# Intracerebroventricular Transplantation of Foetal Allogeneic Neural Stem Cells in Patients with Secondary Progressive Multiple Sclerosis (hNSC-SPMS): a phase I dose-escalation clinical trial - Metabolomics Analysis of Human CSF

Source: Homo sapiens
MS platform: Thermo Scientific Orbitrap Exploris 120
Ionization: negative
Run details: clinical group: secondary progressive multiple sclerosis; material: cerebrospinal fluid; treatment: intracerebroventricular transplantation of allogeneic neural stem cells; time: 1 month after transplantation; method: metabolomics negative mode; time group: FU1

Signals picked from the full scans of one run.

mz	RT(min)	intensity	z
632.949	0.79	6.4e5	1
693.946	0.79	3.6e5	-
681.963	0.79	3.6e5	-
678.923	0.79	3.5e5	-
657.917	0.79	3.3e5	-
779.915	0.79	3.2e5	-
719.925	0.79	3.1e5	-
767.934	0.79	3.0e5	-
686.938	0.79	3.0e5	-
619.930	0.79	2.8e5	-
698.919	0.79	2.5e5	-
808.936	0.79	1.9e5	-
658.955	0.79	1.7e5	-
607.472	0.79	1.7e5	-
811.890	0.79	1.7e5	-
686.432	0.79	1.7e5	-
895.909	0.79	1.6e5	-
648.951	0.79	1.4e5	-
731.904	0.80	2.5e5	-
760.926	0.80	2.4e5	-
213.086	0.80	2.1e5	-
306.981	0.80	2.0e5	-
788.880	0.80	2.0e5	-
552.991	0.80	1.8e5	-
667.444	0.80	1.2e5	-
576.952	0.80	3.7e5	-
615.908	0.80	2.9e5	-
648.893	0.80	2.6e5	-
649.902	0.80	2.2e5	-
682.917	0.80	2.1e5	-
572.918	0.80	1.7e5	-
736.924	0.80	1.4e5	-
608.900	0.81	4.6e5	-
494.949	0.81	3.5e5	-
614.928	0.81	2.3e5	-
532.926	0.81	2.3e5	-
142.975	0.81	2.0e5	-
696.932	0.81	1.9e5	-
668.890	0.81	1.6e5	-
581.914	0.81	1.6e5	-
752.841	0.81	1.4e5	-
287.977	0.81	1.2e5	-
434.949	0.81	9.5e5	-
540.913	0.81	4.4e5	-
344.958	0.81	4.4e5	-
156.991	0.81	4.0e5	-
466.954	0.81	3.3e5	-
534.941	0.81	3.1e5	-
384.951	0.81	2.9e5	-
646.877	0.81	2.9e5	-
518.910	0.81	2.5e5	-
452.938	0.81	2.1e5	-
686.869	0.81	2.0e5	-
315.972	0.81	1.5e5	-
638.890	0.81	1.5e5	-
640.906	0.81	1.4e5	-
490.936	0.81	1.3e5	-
215.033	0.82	5.4e5	-
474.941	0.82	5.2e5	-
262.955	0.82	4.2e5	-
526.897	0.82	3.4e5	-
370.935	0.82	1.9e5	-
450.923	0.82	1.9e5	-
368.919	0.82	1.8e5	-
94.981	0.82	1.8e5	-
217.030	0.82	1.7e5	-
100.934	0.82	1.7e5	-
672.854	0.82	1.6e5	-
128.981	0.82	1.6e5	-
596.879	0.82	1.3e5	-
520.926	0.82	1.2e5	-
558.902	0.82	1.2e5	-
116.072	0.82	1.1e5	-
594.885	0.82	1.0e5	-
326.966	0.82	1.0e5	-
662.851	0.82	9.6e4	-
816.795	0.82	7.3e4	-
420.933	0.82	6.9e5	-
458.910	0.82	5.2e5	-
300.953	0.82	5.0e5	-
460.925	0.82	4.4e5	-
498.902	0.82	3.4e5	-
302.948	0.82	2.9e5	-
248.939	0.82	2.8e5	-
330.943	0.82	2.7e5	-
488.920	0.82	2.6e5	-
406.917	0.82	2.5e5	-
632.862	0.82	2.4e5	-
604.867	0.82	2.3e5	-
550.858	0.82	2.2e5	-
628.828	0.82	2.1e5	-
670.838	0.82	2.1e5	-
734.792	0.82	1.8e5	-
528.913	0.82	1.7e5	-
590.851	0.82	1.6e5	-
656.823	0.82	1.5e5	-
145.098	0.82	1.5e5	-
130.944	0.82	1.5e5	-
476.899	0.82	1.4e5	-
460.868	0.82	1.0e5	-
